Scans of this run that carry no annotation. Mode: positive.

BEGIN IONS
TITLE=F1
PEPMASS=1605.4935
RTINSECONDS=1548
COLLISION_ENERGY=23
154.135 194
176.242 200
202.078 999
228.939 185
250.204 160
308.356 200
539.597 193
END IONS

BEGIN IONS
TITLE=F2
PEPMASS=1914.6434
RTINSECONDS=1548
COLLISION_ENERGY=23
153.843 242
202.077 999
258.330 183
296.887 188
429.530 187
641.983 193
END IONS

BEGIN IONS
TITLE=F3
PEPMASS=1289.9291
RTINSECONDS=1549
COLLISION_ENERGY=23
197.110 215
202.078 999
827.393 237
1043.899 250
END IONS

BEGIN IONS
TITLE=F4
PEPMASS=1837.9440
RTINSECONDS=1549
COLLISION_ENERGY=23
192.101 235
193.673 236
202.078 999
215.447 240
369.855 216
416.384 227
567.786 227
570.419 239
720.422 228
END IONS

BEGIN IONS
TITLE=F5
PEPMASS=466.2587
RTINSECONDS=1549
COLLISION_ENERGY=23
202.078 999
263.208 241
321.765 258
436.876 225
END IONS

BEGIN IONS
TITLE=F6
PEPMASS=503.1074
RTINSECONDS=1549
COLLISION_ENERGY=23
59.959 149
141.968 165
167.055 177
202.078 999
207.967 134
208.221 158
281.051 179
299.062 648
359.030 249
415.036 503
452.461 136
503.107 277
END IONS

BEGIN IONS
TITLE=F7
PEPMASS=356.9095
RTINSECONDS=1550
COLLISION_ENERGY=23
108.056 151
202.078 999
218.861 174
253.130 155
321.800 155
END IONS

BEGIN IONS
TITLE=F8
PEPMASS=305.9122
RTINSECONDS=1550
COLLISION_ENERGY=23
86.120 188
130.025 213
151.198 200
175.960 199
202.078 999
232.875 185
267.802 201
END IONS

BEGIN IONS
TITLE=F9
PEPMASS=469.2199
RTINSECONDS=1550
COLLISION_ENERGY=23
114.902 170
202.078 999
203.103 151
295.997 192
346.841 154
469.217 827
END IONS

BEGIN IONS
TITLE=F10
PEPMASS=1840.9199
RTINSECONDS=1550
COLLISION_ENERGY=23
154.961 262
196.642 295
202.078 999
227.062 288
273.656 320
303.676 299
1303.308 323
1561.407 378
END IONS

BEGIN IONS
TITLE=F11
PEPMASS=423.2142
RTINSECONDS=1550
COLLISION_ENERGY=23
53.906 259
62.998 290
72.878 266
75.006 265
133.992 318
156.024 296
202.078 999
203.084 350
215.230 290
249.842 294
271.755 339
341.951 284
END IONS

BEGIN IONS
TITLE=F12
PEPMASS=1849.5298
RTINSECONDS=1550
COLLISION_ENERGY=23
202.078 999
223.296 301
228.936 205
235.656 208
241.098 203
315.932 231
345.996 221
347.612 207
373.354 249
412.226 201
458.955 213
596.827 221
695.851 241
953.482 200
1063.423 209
1229.383 238
1485.980 214
1630.504 255
END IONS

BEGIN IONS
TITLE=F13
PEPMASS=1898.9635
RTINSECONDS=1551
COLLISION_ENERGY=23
202.078 999
231.058 266
242.633 296
340.313 279
572.775 284
1026.280 269
1028.656 277
1242.654 289
1293.945 261
END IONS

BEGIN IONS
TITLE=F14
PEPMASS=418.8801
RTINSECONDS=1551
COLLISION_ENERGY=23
75.885 144
86.971 180
125.942 194
140.855 202
150.876 182
190.093 179
202.077 999
203.083 190
282.906 193
370.403 183
398.119 190
END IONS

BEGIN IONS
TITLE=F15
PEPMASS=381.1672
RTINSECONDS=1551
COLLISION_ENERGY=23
173.094 59
202.078 326
213.036 70
369.997 67
381.167 999
END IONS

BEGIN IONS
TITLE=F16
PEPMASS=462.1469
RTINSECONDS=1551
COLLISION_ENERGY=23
65.604 178
74.569 184
75.870 189
92.720 179
143.663 174
202.077 999
END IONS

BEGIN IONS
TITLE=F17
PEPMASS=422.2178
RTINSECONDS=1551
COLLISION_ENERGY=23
51.048 243
89.045 171
90.967 168
160.897 194
202.078 999
325.132 189
END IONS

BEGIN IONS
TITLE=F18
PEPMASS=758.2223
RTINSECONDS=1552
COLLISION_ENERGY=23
80.948 44
149.045 60
167.056 92
202.078 135
221.084 179
225.043 114
239.095 169
281.051 301
295.103 70
299.062 999
341.019 95
355.070 500
359.028 344
369.124 49
415.036 354
429.089 672
503.107 472
758.221 65
END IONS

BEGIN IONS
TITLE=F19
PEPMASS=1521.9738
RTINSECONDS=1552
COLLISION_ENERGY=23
196.083 145
200.538 162
202.078 999
217.849 163
434.668 152
652.565 180
779.352 176
833.686 168
968.383 172
1521.967 391
END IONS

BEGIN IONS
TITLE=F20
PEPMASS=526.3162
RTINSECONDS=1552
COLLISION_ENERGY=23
163.834 289
202.078 999
478.991 240
480.064 238
END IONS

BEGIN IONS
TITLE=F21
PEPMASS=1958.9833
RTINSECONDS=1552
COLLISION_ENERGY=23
202.078 999
226.425 274
274.283 262
306.577 289
383.503 262
716.629 290
1014.993 387
1119.581 332
1777.007 308
END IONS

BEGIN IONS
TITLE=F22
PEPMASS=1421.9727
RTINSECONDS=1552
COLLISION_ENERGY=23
202.078 999
267.298 208
337.754 218
514.781 241
522.441 204
884.407 226
1421.983 803
END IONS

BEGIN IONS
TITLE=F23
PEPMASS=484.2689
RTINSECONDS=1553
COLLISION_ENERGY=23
95.050 210
202.078 999
237.934 188
484.275 638
END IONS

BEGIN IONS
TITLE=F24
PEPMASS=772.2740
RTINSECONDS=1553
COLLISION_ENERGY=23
131.885 227
137.163 235
151.185 243
169.957 219
202.078 999
203.082 355
239.095 349
278.186 288
295.103 361
383.800 238
453.506 278
453.545 272
END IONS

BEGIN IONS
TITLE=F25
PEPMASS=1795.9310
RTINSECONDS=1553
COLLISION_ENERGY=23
183.328 222
184.168 197
192.325 216
202.078 999
204.743 206
210.345 189
220.405 208
625.826 230
755.180 215
889.495 244
1008.876 220
1023.569 215
1045.403 258
1173.690 254
1511.454 247
1708.830 249
END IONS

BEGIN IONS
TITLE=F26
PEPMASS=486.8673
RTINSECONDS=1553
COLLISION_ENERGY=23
58.960 178
80.870 171
202.078 999
242.931 185
480.162 185
END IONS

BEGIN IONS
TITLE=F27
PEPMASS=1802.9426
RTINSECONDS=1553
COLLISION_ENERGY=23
153.529 186
173.341 185
178.805 198
202.078 999
389.334 182
504.423 211
676.259 249
1316.989 218
END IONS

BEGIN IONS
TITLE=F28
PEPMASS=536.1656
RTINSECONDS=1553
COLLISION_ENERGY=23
63.064 169
95.000 185
199.818 162
202.078 543
203.085 169
281.051 278
299.062 999
415.036 325
428.474 161
503.109 228
END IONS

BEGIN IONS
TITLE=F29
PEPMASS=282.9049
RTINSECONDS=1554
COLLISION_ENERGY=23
59.019 280
61.069 244
78.112 241
151.978 300
159.006 259
202.078 999
203.082 272
214.259 286
264.085 231
END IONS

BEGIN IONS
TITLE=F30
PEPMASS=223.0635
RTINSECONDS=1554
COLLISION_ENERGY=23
59.916 101
103.907 89
117.066 108
144.084 107
202.078 469
223.064 999
END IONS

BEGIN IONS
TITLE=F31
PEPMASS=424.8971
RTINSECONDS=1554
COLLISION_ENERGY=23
103.038 208
159.917 206
202.077 999
353.377 209
361.176 216
END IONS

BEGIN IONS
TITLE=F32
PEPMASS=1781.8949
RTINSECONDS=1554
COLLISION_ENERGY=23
198.396 369
202.078 999
206.459 399
245.474 400
933.819 439
1390.056 448
END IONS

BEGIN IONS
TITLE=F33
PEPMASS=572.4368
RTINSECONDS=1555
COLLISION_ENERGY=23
92.913 164
202.078 999
431.064 166
536.654 190
555.411 197
END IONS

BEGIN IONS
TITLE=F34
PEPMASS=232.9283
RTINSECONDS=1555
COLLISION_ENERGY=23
65.916 210
88.918 208
110.849 254
168.018 270
202.078 999
207.863 262
END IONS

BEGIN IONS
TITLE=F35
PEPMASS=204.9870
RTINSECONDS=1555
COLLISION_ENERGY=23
88.978 196
125.152 86
129.119 88
150.048 87
161.135 92
202.078 530
204.987 999
END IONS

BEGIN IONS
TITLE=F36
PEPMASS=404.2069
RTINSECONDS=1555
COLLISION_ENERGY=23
60.086 200
87.905 172
103.865 169
129.972 165
157.932 185
202.078 999
205.138 185
END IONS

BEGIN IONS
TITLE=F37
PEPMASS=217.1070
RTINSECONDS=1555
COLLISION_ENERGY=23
53.898 246
54.903 156
58.067 160
125.880 167
202.078 908
203.081 205
217.108 999
END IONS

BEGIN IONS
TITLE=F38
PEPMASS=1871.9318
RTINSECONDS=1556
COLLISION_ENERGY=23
196.040 200
202.078 999
228.931 295
274.602 222
322.595 225
338.722 223
422.562 255
441.358 228
480.649 247
605.204 237
END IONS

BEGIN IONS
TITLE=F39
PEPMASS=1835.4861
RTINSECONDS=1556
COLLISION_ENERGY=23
155.522 270
155.662 257
165.205 245
202.078 999
205.757 256
216.129 275
254.274 318
325.530 310
454.516 286
660.112 358
665.767 273
842.650 280
880.231 285
1202.502 271
END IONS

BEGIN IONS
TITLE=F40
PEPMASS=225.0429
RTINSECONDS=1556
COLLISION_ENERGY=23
121.047 154
202.078 999
225.043 749
END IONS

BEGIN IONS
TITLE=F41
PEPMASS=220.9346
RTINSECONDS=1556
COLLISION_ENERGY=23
90.977 999
129.967 159
202.078 947
END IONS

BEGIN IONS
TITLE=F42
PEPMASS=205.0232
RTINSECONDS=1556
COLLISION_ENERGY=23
59.921 79
88.978 102
139.923 77
158.045 74
161.931 71
202.078 419
205.023 999
END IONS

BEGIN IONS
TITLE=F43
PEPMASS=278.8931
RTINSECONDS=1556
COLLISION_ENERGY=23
75.974 191
121.055 197
202.078 999
END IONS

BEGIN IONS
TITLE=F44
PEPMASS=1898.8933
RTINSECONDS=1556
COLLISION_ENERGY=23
202.078 999
283.885 213
324.926 226
327.450 190
402.170 222
457.457 249
523.985 199
565.369 264
1016.714 270
1517.138 241
END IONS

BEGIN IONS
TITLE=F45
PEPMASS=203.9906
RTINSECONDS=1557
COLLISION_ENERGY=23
85.873 117
85.998 119
172.003 111
202.078 699
203.991 999
END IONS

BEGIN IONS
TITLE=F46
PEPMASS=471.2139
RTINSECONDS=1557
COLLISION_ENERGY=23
129.902 165
136.074 152
170.085 143
202.078 871
281.040 194
396.142 152
471.215 999
END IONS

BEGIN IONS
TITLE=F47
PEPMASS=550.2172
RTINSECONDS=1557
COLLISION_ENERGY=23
60.072 178
108.859 191
122.053 200
202.078 999
203.082 230
249.010 170
339.259 196
346.875 174
END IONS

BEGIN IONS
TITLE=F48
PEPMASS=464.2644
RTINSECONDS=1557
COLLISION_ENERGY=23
70.919 146
198.130 150
202.078 999
268.815 173
307.912 155
END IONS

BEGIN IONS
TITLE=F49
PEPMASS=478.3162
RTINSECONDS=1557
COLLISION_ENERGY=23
63.960 186
64.944 175
202.078 999
252.989 200
END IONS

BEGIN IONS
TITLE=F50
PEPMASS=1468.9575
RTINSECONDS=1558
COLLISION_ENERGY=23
172.946 189
202.078 999
268.035 184
343.040 195
350.820 188
357.099 195
422.303 186
453.006 177
547.634 217
916.266 237
END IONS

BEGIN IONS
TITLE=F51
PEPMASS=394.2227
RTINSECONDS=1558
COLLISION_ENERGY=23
79.873 256
202.078 999
203.085 179
END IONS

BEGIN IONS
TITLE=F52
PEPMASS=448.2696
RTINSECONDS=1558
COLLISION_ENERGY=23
75.953 144
85.892 168
96.073 201
106.967 176
202.077 999
203.081 184
381.342 180
END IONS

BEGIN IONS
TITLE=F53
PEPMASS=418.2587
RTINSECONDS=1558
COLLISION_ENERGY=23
50.955 225
55.915 215
202.078 999
203.083 203
217.975 208
326.835 192
350.892 259
END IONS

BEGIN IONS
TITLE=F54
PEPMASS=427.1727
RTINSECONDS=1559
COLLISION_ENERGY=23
56.039 137
154.915 134
202.078 834
337.772 125
393.696 155
427.172 999
END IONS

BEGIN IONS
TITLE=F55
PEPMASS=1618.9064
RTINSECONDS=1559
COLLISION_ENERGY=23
202.078 999
653.752 237
735.704 235
END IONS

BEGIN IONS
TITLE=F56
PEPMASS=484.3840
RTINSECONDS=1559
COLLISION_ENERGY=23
93.052 165
145.177 151
150.080 153
202.078 999
269.129 150
296.202 143
347.266 177
END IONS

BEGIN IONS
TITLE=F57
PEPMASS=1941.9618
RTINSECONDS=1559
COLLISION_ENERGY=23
202.078 999
249.133 258
266.134 256
284.472 260
525.797 250
549.562 293
556.394 231
640.557 254
732.977 298
1336.944 276
1393.573 305
1505.076 265
END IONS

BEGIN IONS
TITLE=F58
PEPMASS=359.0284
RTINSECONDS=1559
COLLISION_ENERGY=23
51.560 152
78.140 136
89.200 153
93.136 161
120.992 139
158.469 154
202.078 999
251.058 180
256.448 161
END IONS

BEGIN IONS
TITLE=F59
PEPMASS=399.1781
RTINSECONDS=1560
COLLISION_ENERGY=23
175.081 21
202.078 92
319.724 20
348.175 23
359.350 20
368.947 22
374.776 19
399.178 999
END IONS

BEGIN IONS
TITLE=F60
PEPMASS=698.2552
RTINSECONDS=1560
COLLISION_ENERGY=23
181.221 186
202.078 999
221.084 547
239.094 512
295.103 589
306.351 192
369.122 516
412.430 257
433.849 194
END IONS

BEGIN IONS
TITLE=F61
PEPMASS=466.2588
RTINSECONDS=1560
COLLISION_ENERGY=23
56.901 226
202.078 999
206.928 239
398.134 229
END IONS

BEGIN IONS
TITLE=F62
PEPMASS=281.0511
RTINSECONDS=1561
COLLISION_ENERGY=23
155.983 180
163.116 175
173.900 167
202.078 999
281.051 537
END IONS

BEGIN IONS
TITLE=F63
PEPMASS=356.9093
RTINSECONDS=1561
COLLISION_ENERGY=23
164.887 144
171.940 152
197.961 168
202.078 999
203.083 174
295.226 163
END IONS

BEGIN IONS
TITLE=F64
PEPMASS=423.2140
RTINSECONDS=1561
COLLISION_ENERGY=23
108.057 62
117.841 69
123.930 61
152.114 60
202.078 320
234.747 65
270.767 69
288.360 73
312.687 82
351.418 62
365.923 62
423.214 999
END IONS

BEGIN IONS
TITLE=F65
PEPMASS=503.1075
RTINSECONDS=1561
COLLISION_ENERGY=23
90.929 123
149.045 253
164.870 151
167.055 189
202.078 999
281.051 242
299.062 466
344.975 147
365.709 133
415.036 414
437.481 130
END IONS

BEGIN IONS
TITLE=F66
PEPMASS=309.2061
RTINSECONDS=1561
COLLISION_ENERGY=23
64.002 179
196.228 165
202.078 999
203.082 235
205.023 312
254.058 190
254.081 183
END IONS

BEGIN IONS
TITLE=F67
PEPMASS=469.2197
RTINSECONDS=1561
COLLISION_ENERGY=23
71.099 181
72.040 163
137.098 174
138.943 181
153.990 197
153.999 165
202.078 858
219.195 186
231.825 167
343.033 191
469.219 999
END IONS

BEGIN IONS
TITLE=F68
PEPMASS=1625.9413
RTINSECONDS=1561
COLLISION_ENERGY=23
189.131 216
202.078 999
261.096 225
277.837 208
414.109 205
1052.810 246
1098.823 229
1127.178 223
1140.537 216
END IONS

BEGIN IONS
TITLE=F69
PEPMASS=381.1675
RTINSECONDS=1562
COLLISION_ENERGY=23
58.030 63
75.056 54
112.119 58
117.902 60
119.128 54
173.084 58
191.892 50
202.078 272
203.082 90
209.095 56
349.225 62
381.167 999
END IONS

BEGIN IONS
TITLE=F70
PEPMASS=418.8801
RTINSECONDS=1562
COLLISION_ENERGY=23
100.129 153
202.078 999
237.176 159
331.040 183
END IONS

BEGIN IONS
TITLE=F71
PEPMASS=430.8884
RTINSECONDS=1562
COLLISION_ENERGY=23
112.049 206
116.087 200
145.856 179
202.078 999
297.019 200
307.872 191
330.856 198
360.030 353
361.027 628
END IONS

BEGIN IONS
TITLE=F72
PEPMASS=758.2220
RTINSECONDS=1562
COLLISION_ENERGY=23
114.884 37
149.045 104
167.056 93
202.078 137
221.084 155
225.043 114
239.095 191
281.051 263
299.062 999
334.706 39
341.019 107
355.070 415
359.028 364
369.119 36
415.036 352
429.089 612
503.107 496
758.222 86
END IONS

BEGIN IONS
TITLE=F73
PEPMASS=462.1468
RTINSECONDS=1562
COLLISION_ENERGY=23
80.934 193
88.978 166
160.073 184
187.099 180
189.809 186
202.077 999
206.831 174
216.976 157
395.031 190
422.802 166
437.872 189
END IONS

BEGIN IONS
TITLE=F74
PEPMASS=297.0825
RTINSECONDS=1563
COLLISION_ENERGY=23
118.997 150
202.078 999
203.084 255
213.002 171
END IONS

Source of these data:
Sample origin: Homo sapiens
Acquired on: Thermo Orbitrap Exploris 240
Treatment: HCMV infection (TB40/E-GFP)
Material: cultured fibroblast cells
Strain: HFF-hTERT fibroblasts
Time: 24 hours post infection
Dataset: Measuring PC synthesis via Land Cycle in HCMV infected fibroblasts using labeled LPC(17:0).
